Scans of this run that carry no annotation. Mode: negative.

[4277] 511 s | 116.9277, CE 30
116.928 100
99.925 22
66.008 5
73.028 3
100.925 1
103.050 1

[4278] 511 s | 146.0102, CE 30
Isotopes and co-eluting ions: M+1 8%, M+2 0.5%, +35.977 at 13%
61.987 100
102.922 3
101.951 3

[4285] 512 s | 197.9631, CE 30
61.987 100
103.976 39
112.985 30
68.994 17
162.839 6
164.953 5
154.900 5
79.919 4
158.145 4
64.928 3

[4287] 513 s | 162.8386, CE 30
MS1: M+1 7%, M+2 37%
162.839 100
61.987 29
118.015 3
115.920 3
134.894 3
118.992 2
116.928 2
66.008 2
75.990 2
94.932 1
127.022 1
51.059 1
50.003 1

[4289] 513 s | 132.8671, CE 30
68.995 100
132.867 70
112.985 32
61.987 7
115.920 7

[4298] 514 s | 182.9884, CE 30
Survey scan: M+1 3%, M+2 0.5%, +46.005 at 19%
112.985 100
68.995 58

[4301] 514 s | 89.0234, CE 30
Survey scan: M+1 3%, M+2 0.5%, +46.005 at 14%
89.023 100
68.324 3
73.718 3
59.196 3
53.778 3
52.797 3
56.673 2
52.898 2
53.189 2

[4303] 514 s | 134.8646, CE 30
134.865 100
65.013 3
93.088 2

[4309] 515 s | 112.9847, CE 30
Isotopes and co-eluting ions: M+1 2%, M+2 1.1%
68.995 100
112.985 3

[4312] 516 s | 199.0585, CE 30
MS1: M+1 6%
61.987 100
164.932 4
164.987 4
62.033 2

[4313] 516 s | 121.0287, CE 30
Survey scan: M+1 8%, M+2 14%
121.029 100
61.987 42
93.034 14
61.031 5
70.910 4

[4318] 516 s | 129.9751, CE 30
61.987 100

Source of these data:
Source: Homo sapiens
Instrument: Thermo Q Exactive Orbitrap
Strain: T24 bladder cancer cell line
Time: 24 h
Material: cultured cells
Method: negative mode, reversed phase
Sample: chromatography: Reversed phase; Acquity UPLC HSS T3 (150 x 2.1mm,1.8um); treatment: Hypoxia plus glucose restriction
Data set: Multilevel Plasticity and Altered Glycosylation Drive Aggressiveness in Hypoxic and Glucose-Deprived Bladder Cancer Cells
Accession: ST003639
